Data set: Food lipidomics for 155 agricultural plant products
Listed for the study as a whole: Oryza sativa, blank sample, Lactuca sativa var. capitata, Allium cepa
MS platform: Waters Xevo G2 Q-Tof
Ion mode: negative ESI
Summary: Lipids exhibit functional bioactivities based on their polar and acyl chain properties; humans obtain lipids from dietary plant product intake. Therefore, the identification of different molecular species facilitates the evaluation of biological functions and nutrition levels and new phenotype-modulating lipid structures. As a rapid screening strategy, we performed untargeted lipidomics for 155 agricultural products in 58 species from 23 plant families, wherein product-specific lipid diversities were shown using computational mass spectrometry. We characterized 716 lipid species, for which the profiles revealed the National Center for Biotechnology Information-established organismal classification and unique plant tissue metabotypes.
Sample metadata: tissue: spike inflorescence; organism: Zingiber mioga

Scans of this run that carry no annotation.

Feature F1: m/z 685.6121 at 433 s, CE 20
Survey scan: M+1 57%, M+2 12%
50-100%: 685.6121. 0-10%: 128.9698; 178.8508; 270.2535; 314.8107; 363.3147; 381.3421; 390.4772; 416.2386; 545.5756; 585.5651.

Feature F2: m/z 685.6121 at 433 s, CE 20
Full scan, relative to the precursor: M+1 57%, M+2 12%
50-100%: 685.6178. 0-10%: 123.1446; 139.0401; 547.5735; 585.5928; 682.4429.

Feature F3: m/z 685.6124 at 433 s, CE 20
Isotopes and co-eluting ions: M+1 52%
50-100%: 685.6141. 0-10%: 139.0421; 202.0383; 278.8711; 353.8443; 383.9479; 407.2357; 448.3049; 545.5659; 559.0417.

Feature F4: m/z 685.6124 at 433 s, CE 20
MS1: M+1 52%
50-100%: 685.6119. 0-10%: 139.0384; 188.9039; 253.3145; 273.9679; 395.9857; 418.2950; 506.3159; 545.5441.

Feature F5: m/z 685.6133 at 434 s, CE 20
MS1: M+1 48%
50-100%: 685.6136. 0-10%: 139.0527; 251.2355; 335.9366; 355.7139; 470.9615; 541.7963; 545.5582; 546.5613; 599.6378; 641.6302; 644.5970; 671.4692.

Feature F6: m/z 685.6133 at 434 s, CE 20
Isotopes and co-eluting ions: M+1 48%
50-100%: 685.6166. 0-10%: 110.0840; 139.0339; 139.0447; 140.0360; 215.0979; 281.2376; 303.9779; 333.2631; 629.5986; 642.6622.

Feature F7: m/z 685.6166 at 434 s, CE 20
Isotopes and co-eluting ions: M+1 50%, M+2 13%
50-100%: 685.6122. 0-10%: 116.1338; 139.0380; 140.9473; 158.9733; 168.0008; 255.2350; 545.5704.

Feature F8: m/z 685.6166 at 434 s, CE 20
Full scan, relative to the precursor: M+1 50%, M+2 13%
50-100%: 685.6158. 0-10%: 139.0453; 363.9146; 409.2506; 478.2047; 617.7994; 629.5887; 643.6138.

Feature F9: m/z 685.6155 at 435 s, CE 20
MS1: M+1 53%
50-100%: 685.6193. 0-10%: 130.9298; 139.0400; 140.0414; 152.9975; 501.2349; 545.5609.

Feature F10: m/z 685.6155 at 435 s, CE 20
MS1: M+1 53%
50-100%: 685.6161. 0-10%: 128.0793; 139.0393; 139.0477; 200.0017; 298.7954.

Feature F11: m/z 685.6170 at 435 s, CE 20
50-100%: 685.6221. 0-10%: 100.9618; 139.0332; 139.0426; 176.8537; 323.3104; 545.5928.

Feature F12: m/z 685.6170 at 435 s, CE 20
50-100%: 685.6158. 0-10%: 154.1143; 235.6698; 268.7891.

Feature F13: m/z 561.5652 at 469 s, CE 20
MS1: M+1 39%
50-100%: 561.5674. 0-10%: 217.0574; 543.2447; 547.4673; 552.7833.

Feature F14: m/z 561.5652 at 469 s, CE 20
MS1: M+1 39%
50-100%: 561.5598. 0-10%: 351.3031; 408.0609; 448.3465; 502.1406.

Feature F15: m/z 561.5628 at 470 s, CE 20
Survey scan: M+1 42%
50-100%: 561.5658. 0-10%: 110.8561; 132.0387; 264.1135; 280.8190; 500.5380; 560.0627.

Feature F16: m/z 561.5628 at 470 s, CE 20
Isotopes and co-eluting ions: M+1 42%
50-100%: 561.5602. 0-10%: 216.9788; 280.3490; 544.5279.

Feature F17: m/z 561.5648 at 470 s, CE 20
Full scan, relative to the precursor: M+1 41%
50-100%: 561.5638. 0-10%: 164.7244; 231.6880; 369.3634.

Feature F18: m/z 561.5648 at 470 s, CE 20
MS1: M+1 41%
50-100%: 561.5661. 0-10%: 116.9376; 336.0461; 352.3253; 557.3644.

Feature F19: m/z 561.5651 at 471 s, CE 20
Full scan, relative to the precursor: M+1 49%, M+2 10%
50-100%: 561.5642. 0-10%: 99.9542; 102.9060; 137.0049; 298.2743; 421.3984.

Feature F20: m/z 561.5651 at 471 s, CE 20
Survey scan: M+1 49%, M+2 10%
50-100%: 561.5588. 0-10%: 228.2456; 286.1316; 430.0849; 434.4455; 436.1139.

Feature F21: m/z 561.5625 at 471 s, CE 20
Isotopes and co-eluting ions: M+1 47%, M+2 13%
50-100%: 561.5626. 0-10%: 235.8406; 311.1596; 470.2576; 547.5590.

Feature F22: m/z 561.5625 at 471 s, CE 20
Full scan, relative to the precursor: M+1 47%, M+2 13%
50-100%: 561.5615. 0-10%: 143.0779; 216.2342; 220.8297; 558.3223.

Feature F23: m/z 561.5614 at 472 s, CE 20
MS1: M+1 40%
50-100%: 561.5605. 0-10%: 113.1228; 178.8399; 235.9276; 246.7281; 246.9807; 272.3180; 314.9362; 324.0387; 421.3965; 448.0139.

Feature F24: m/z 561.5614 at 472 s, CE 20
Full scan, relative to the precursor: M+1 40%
50-100%: 561.5630. 0-10%: 358.8287; 421.4005.

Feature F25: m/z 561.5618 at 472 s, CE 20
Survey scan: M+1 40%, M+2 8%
50-100%: 561.5604. 0-10%: 116.1350; 155.1664; 271.7435; 288.1374; 319.1218; 338.9351; 447.4879; 552.2590.

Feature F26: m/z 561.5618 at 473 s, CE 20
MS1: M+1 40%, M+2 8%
50-100%: 561.5604. 0-10%: 114.2805; 287.1060.

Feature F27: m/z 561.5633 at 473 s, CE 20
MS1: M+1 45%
50-100%: 561.5598. 0-10%: 101.1373; 182.8388; 212.8066; 267.9776; 323.2442; 392.9193; 550.7380.

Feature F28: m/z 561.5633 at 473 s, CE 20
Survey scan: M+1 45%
50-100%: 561.5630. 0-10%: 169.1321; 208.2454; 233.7950; 363.7314; 543.5482; 554.4032.

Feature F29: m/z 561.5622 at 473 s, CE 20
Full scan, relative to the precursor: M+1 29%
50-100%: 561.5595. 0-10%: 111.9486; 139.9298; 322.7032; 346.9676; 543.5766; 552.3999.

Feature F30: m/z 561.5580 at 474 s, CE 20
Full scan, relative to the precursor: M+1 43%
50-100%: 561.5605. 0-10%: 119.9438; 169.8206; 255.2302; 340.2111.

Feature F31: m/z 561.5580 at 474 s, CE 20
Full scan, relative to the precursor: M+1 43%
50-100%: 561.5640. 0-10%: 561.6603.

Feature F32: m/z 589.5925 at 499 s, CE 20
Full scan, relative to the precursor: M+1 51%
50-100%: 589.5927. 0-10%: 125.0230; 199.2482; 243.9272; 334.0807; 394.7843.

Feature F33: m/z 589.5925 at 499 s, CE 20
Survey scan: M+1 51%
50-100%: 589.5963. 0-10%: 231.0601.

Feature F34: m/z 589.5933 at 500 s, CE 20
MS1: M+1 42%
50-100%: 589.5916. 0-10%: 224.8572; 568.1038; 568.3369; 580.7489.

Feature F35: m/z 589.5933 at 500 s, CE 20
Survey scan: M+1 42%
50-100%: 589.5903. 0-10%: 408.0494; 453.2115; 583.3766.

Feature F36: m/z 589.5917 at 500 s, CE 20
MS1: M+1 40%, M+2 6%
50-100%: 589.5903. 0-10%: 130.8752.

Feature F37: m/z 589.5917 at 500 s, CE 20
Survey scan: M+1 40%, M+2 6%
50-100%: 589.5847. 0-10%: 102.9092; 178.8425; 280.2364; 302.6999; 574.4307.

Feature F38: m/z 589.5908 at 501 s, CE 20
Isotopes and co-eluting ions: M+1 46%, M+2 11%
50-100%: 589.5884. 0-10%: 169.0529; 209.0441; 530.9489.

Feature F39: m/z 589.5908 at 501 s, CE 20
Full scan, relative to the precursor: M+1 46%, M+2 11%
50-100%: 589.5925. 0-10%: 116.9682; 158.9817; 172.0201; 327.6588; 387.8537; 393.1523; 449.4254; 549.5237; 560.5248.

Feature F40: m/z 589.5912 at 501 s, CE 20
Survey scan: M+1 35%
50-100%: 589.5890. 0-10%: 163.0568; 166.1342; 222.7905; 250.9755; 305.9022; 333.0044; 340.1759.

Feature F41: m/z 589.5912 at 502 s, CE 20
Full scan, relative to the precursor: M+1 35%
50-100%: 589.5951. 0-10%: 197.8025; 245.1491; 324.8242; 388.1364; 561.6109.

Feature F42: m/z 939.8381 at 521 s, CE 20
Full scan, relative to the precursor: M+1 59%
50-100%: 939.8301. 10-50%: 800.7841. 0-10%: 311.3061; 396.9219; 506.5203; 594.4459; 637.8336; 645.5256; 658.1301; 674.6110; 785.5988; 800.8556; 800.9242; 801.0119; 801.0916; 884.8396; 887.1897; 896.8611.

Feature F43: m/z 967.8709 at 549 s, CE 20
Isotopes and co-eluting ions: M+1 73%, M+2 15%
50-100%: 967.8783. 0-10%: 137.0044; 139.0347; 312.3047; 466.5674; 652.2193; 652.3218; 701.6310; 702.6339; 739.8508; 806.5220; 827.8416; 919.4152; 965.1890.
